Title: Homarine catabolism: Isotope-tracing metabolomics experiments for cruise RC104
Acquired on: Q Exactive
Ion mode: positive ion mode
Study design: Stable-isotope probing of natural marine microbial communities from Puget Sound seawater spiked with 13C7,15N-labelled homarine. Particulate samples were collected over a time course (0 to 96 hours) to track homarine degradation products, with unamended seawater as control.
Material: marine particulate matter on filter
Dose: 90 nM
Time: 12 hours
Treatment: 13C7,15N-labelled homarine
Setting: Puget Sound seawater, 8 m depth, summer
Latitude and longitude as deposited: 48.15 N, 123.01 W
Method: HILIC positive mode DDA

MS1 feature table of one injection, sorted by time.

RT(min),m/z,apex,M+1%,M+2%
24.59,128.970,8.7e4,-,-
24.59,105.988,8.7e4,-,-
24.59,211.952,8.5e4,-,-
24.61,548.865,4.4e6,8,4
24.61,663.848,2.3e6,12,-
24.61,486.839,1.6e6,-,-
24.61,590.856,1.0e6,-,-
24.61,738.812,8.1e5,15,-
24.61,873.803,7.4e5,27,-
24.61,105.043,7.2e5,-,-
24.61,465.886,2.6e5,-,-
24.61,764.739,1.6e5,-,-
24.61,718.802,1.4e5,-,-
24.61,549.367,1.3e5,-,-
24.61,477.847,8.8e4,-,-
24.61,100.112,7.2e4,-,-
24.62,610.865,4.7e6,11,-
24.62,486.865,2.8e6,-,-
24.62,800.812,2.3e6,16,-
24.62,789.821,1.4e6,-,-
24.62,862.812,1.1e6,-,-
24.62,842.803,8.8e5,-,-
24.62,592.829,8.0e5,-,-
24.62,676.811,7.5e5,-,-
24.62,822.794,6.1e5,-,-
24.62,769.812,5.0e5,-,-
24.62,658.775,4.5e5,-,-
24.62,664.349,4.3e5,65,-
24.62,748.332,3.9e5,65,-
24.62,528.856,2.7e5,-,-
24.62,832.314,2.4e5,-,-
24.62,622.859,2.4e5,-,-
24.62,707.811,1.7e5,-,-
24.62,875.776,1.5e5,-,-
24.62,128.938,1.5e5,-,-
24.62,655.331,9.5e4,-,-
24.64,274.910,2.3e7,-,-
24.64,296.918,1.1e7,-,-
24.64,340.882,1.0e7,-,-
24.64,358.918,6.0e6,-,-
24.64,274.936,4.9e6,-,-
24.64,402.882,4.0e6,-,-
24.64,831.812,9.8e5,-,-
24.64,592.803,4.9e5,-,-
24.64,706.340,4.4e5,73,-
24.64,675.340,3.1e5,-,-
24.64,790.323,2.9e5,-,-
24.64,717.331,2.8e5,-,-
24.64,843.305,2.6e5,-,-
24.64,539.847,2.5e5,-,-
24.64,466.842,2.4e5,-,-
24.64,728.322,2.3e5,46,-
24.64,623.829,2.3e5,-,-
24.64,812.304,2.2e5,-,-
24.64,147.998,2.0e5,-,-
24.64,553.814,1.5e5,-,-
24.64,276.940,1.2e5,-,-
24.64,530.817,7.0e4,-,-
24.65,318.900,1.0e7,4,-
24.65,526.883,9.4e6,-,-
24.65,64.016,9.3e6,-,-
24.65,380.900,9.2e6,5,-
24.65,380.874,5.6e6,4,-
24.65,464.883,3.8e6,-,-
24.65,442.901,3.7e6,7,-
24.65,694.848,3.5e6,-,-
24.65,212.936,3.2e6,-,-
24.65,424.864,2.6e6,6,-
24.65,252.928,2.3e6,3,2
24.65,778.830,2.2e6,-,-
24.65,884.794,1.0e6,-,-
24.65,314.903,5.9e5,-,-
24.65,614.811,5.8e5,14,-
24.65,811.803,5.3e5,-,-
24.65,698.793,5.1e5,-,-
24.65,636.793,4.8e5,-,-
24.65,780.803,3.1e5,-,-
24.65,804.758,2.6e5,-,-
24.65,499.828,2.2e5,-,-
24.65,128.981,2.0e5,-,-
24.65,780.834,1.6e5,-,-
24.65,634.820,1.5e5,-,-
24.65,729.793,1.0e5,-,-
24.65,687.802,9.9e4,-,-
24.65,824.767,9.3e4,-,-
24.65,793.767,8.4e4,-,-
24.65,797.806,8.2e4,-,-
24.65,611.367,7.7e4,-,-
24.66,758.821,1.2e6,-,-
24.66,435.855,2.6e5,-,-
24.66,749.802,1.7e5,-,-
24.66,863.816,1.6e5,-,-
24.66,360.923,1.6e5,-,-
24.66,561.829,1.5e5,-,-
24.66,560.358,1.1e5,-,-
24.66,128.578,8.1e4,-,-
24.67,790.823,2.1e5,-,-
24.67,455.864,1.9e5,-,-
24.67,844.776,1.8e5,-,-
24.67,519.838,1.5e5,-,-
24.67,833.784,1.4e5,-,-
24.67,413.873,1.3e5,-,-
24.67,823.796,9.6e4,-,-
24.67,697.322,9.3e4,-,-
24.69,235.921,8.3e5,-,-
24.69,720.775,2.7e5,-,-
24.69,382.879,1.3e5,-,-
24.69,656.802,9.6e4,-,-
24.70,341.885,4.1e5,-,-
24.70,612.838,3.1e5,-,-
24.70,791.793,1.6e5,-,-
24.70,444.874,1.0e5,-,-
24.72,169.980,3.3e5,-,-
24.72,359.922,3.1e5,-,-
24.72,65.020,2.8e5,-,-
24.72,874.305,2.2e5,-,-
24.72,444.905,1.6e5,-,-
24.72,866.757,1.0e5,-,-
24.72,102.975,7.6e4,-,-
24.73,528.887,3.8e5,-,-
24.73,342.886,2.3e5,-,-
24.73,495.883,1.9e5,-,-
24.75,393.864,3.2e5,-,-
24.75,170.950,2.4e5,-,-
24.75,62.979,8.9e4,-,-
24.75,128.971,8.4e4,-,-
24.75,128.934,8.0e4,-,-
24.75,609.834,7.8e4,-,-
24.75,813.776,7.5e4,-,-
24.76,190.954,3.2e5,-,-
24.76,128.973,7.5e4,-,-
24.77,895.785,7.8e4,-,-
24.77,625.802,7.5e4,-,-
24.79,128.927,2.1e5,-,-
24.79,724.816,1.5e5,-,-
24.79,213.939,1.1e5,-,-
24.79,602.349,8.8e4,-,-
24.81,129.332,2.4e5,-,-
24.82,797.807,1.5e5,-,-
24.82,128.928,1.5e5,-,-
24.82,808.798,1.1e5,-,-
24.82,693.816,9.3e4,-,-
24.84,185.115,2.9e5,-,-
24.84,850.789,1.4e5,-,-
24.84,598.843,1.3e5,-,-
24.84,766.807,1.2e5,-,-
24.85,671.834,2.6e5,-,-
24.86,556.852,9.9e4,-,-
24.86,881.790,9.9e4,-,-
24.88,545.861,1.2e5,-,-
24.88,129.031,7.0e4,-,-
24.89,640.834,1.6e5,-,-
24.91,679.821,7.6e4,-,-
